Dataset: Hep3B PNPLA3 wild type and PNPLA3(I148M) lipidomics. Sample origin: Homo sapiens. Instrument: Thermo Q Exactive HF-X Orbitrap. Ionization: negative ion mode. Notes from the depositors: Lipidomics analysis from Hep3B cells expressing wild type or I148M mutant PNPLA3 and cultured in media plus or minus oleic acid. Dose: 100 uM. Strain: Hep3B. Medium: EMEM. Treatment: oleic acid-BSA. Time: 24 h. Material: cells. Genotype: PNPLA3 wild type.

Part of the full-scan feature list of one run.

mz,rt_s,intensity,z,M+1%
226.985,1185,4.3e4,-,-
232.914,1185,4.3e4,-,-
215.004,1185,4.0e4,-,-
316.958,1185,3.9e4,-,-
203.941,1185,3.9e4,-,-
805.580,1185,3.6e4,-,-
248.975,1186,1.8e5,-,-
579.572,1186,1.7e5,-,-
332.922,1186,1.4e5,-,-
248.988,1186,7.8e4,-,-
298.957,1186,5.4e4,-,-
435.894,1186,5.0e4,-,-
387.103,1186,4.4e4,-,-
396.967,1186,4.3e4,-,-
302.829,1186,4.2e4,-,-
334.997,1187,1.4e5,-,-
402.984,1187,1.3e5,-,-
248.980,1187,1.1e5,-,-
248.994,1187,6.1e4,-,-
308.916,1187,4.7e4,-,-
385.939,1188,2.1e5,1,27
238.931,1188,1.5e5,-,-
514.893,1188,1.3e5,-,-
404.929,1188,1.0e5,-,-
357.011,1188,7.0e4,-,-
231.985,1188,6.0e4,-,-
436.877,1188,4.6e4,-,-
462.880,1188,4.3e4,-,-
376.904,1188,4.1e4,-,-
326.187,1188,3.9e4,-,-
315.254,1188,3.7e4,-,-
446.906,1189,1.9e5,-,-
374.906,1189,1.2e5,-,-
1294.125,1189,1.0e5,1,83
470.972,1189,9.3e4,-,-
464.955,1189,4.9e4,-,-
472.917,1189,4.4e4,-,-
420.905,1189,3.9e4,-,-
265.951,1189,3.9e4,-,-
521.913,1190,1.5e5,-,-
306.919,1190,1.5e5,-,-
468.896,1190,8.9e4,-,-
556.881,1190,5.1e4,-,-
352.988,1190,5.0e4,-,-
578.869,1190,4.5e4,-,-
530.867,1190,4.0e4,-,-
369.965,1190,4.0e4,-,-
520.888,1190,3.9e4,-,-
410.951,1190,3.7e4,-,-
504.936,1191,2.2e5,-,-
588.897,1191,1.0e5,-,-
582.880,1191,6.7e4,-,-
719.586,1191,5.0e4,-,-
271.228,1191,4.4e4,-,-
1468.025,1191,4.0e4,-,-
488.893,1191,4.0e4,-,-
444.891,1191,3.8e4,-,-
572.924,1191,3.7e4,-,-
656.885,1192,1.2e5,-,-
606.947,1192,4.0e4,-,-
814.601,1193,1.0e5,-,-
442.894,1193,8.3e4,-,-
273.980,1193,5.9e4,-,-
455.410,1193,5.8e4,-,-
510.881,1193,5.5e4,-,-
624.869,1193,4.9e4,-,-
859.587,1193,4.8e4,-,-
860.590,1193,4.6e4,-,-
604.871,1193,4.2e4,-,-
593.588,1194,1.9e5,-,-
798.606,1194,5.4e4,-,-
364.879,1194,3.8e4,-,-
585.534,1194,3.6e4,-,-
611.561,1195,1.7e5,-,-
639.593,1195,1.2e5,-,-
485.420,1195,9.7e4,-,-
407.169,1195,8.5e4,-,-
203.928,1195,4.3e4,-,-
1613.981,1195,4.1e4,-,-
532.942,1195,3.9e4,-,-
1478.008,1195,2.3e5,1,80
1404.999,1195,1.8e5,1,39
728.012,1195,7.6e4,2,56
426.403,1195,4.5e4,-,-
655.624,1195,4.3e4,-,-
657.475,1195,3.8e4,-,-
607.604,1196,1.3e5,-,-
430.069,1196,1.0e5,-,-
1545.995,1196,8.8e4,1,97
372.902,1196,6.2e4,-,-
695.655,1196,5.7e4,1,65
243.160,1196,4.7e4,-,-
290.865,1196,4.0e4,-,-
227.967,1196,3.7e4,-,-
975.766,1197,3.6e5,1,78
286.027,1197,2.8e5,-,-
328.998,1197,5.7e4,-,-
313.238,1197,4.6e4,-,-
396.891,1197,4.5e4,-,-
280.966,1197,4.1e4,-,-
1403.995,1198,2.0e5,-,-
949.751,1198,1.0e5,-,-
612.564,1198,9.5e4,-,-
359.070,1198,9.0e4,-,-
727.511,1198,8.4e4,1,51
356.144,1198,5.8e4,-,-
294.982,1198,4.1e4,-,-
212.965,1198,3.6e4,-,-
222.878,1199,1.7e5,-,-
224.880,1199,7.9e4,-,-
542.486,1199,4.3e4,-,-
761.605,1199,4.2e4,-,-
240.928,1199,3.6e4,-,-
1480.019,1200,1.8e5,-,-
1482.035,1200,9.8e4,1,74
954.850,1200,5.2e4,-,-
1519.980,1200,3.7e4,-,-
651.629,1200,3.6e4,-,-
248.980,1201,1.1e5,-,-
394.892,1201,4.8e4,-,-
668.627,1201,4.3e4,-,-
538.959,1202,8.3e4,-,-
367.961,1202,6.4e4,-,-
333.938,1202,6.2e4,-,-
471.404,1202,5.9e4,1,44
582.881,1202,5.2e4,-,-
368.889,1202,4.6e4,-,-
300.902,1202,4.5e4,-,-
440.889,1202,3.8e4,-,-
635.635,1203,1.2e5,-,-
610.562,1203,4.9e4,-,-
582.531,1203,4.5e4,-,-
376.904,1203,3.8e4,-,-
656.885,1204,9.7e4,-,-
667.624,1204,7.6e4,-,-
715.613,1204,5.2e4,-,-
514.454,1204,4.6e4,-,-
469.913,1204,4.2e4,-,-
763.607,1204,3.6e4,-,-
274.976,1204,2.0e5,-,-
813.598,1204,1.8e5,-,-
588.898,1204,1.2e5,-,-
797.603,1204,7.9e4,1,70
296.893,1204,6.6e4,-,-
510.881,1204,6.0e4,-,-
288.140,1204,5.9e4,-,-
859.588,1204,5.7e4,-,-
794.632,1204,5.2e4,-,-
410.951,1204,5.1e4,-,-
738.582,1204,4.0e4,-,-
364.880,1204,3.6e4,-,-
504.936,1205,1.9e5,-,-
536.884,1205,1.2e5,-,-
248.891,1205,1.2e5,-,-
244.900,1205,9.3e4,-,-
436.949,1205,9.2e4,-,-
488.893,1205,5.0e4,-,-
606.948,1205,4.8e4,-,-
604.872,1205,4.6e4,-,-
462.880,1205,4.0e4,-,-
249.031,1206,2.0e5,-,-
622.622,1206,8.0e4,-,-
216.981,1206,4.5e4,-,-
223.028,1206,4.4e4,-,-
462.322,1206,4.3e4,-,-
248.945,1207,2.6e5,-,-
348.954,1207,1.1e5,-,-
218.878,1207,7.8e4,-,-
224.999,1207,4.2e4,-,-
328.980,1207,4.1e4,-,-
247.812,1207,3.8e4,-,-
267.010,1208,1.6e5,-,-
362.941,1208,1.3e5,-,-
942.849,1208,1.1e5,1,92
239.092,1208,9.7e4,-,-
953.773,1208,8.3e4,-,-
330.993,1208,5.9e4,-,-
248.975,1209,1.7e5,-,-
248.989,1209,7.9e4,-,-
288.936,1209,6.1e4,-,-
303.913,1209,5.5e4,-,-
531.408,1209,5.1e4,-,-
243.947,1209,4.0e4,-,-
260.916,1209,3.9e4,-,-
248.936,1210,8.7e4,-,-
372.902,1210,4.0e4,-,-
977.781,1211,2.9e5,1,81
952.770,1211,2.4e5,-,-
925.750,1211,2.2e5,1,82
285.909,1211,5.4e4,-,-
228.963,1211,4.9e4,-,-
404.929,1213,1.1e5,1,23
856.762,1213,4.4e4,-,-
226.966,1214,2.5e5,1,14
215.005,1214,6.4e4,-,-
891.721,1214,5.7e4,1,69
218.996,1214,3.7e4,-,-
849.719,1215,1.4e5,1,62
268.954,1215,4.9e4,-,-
217.000,1215,4.2e4,-,-
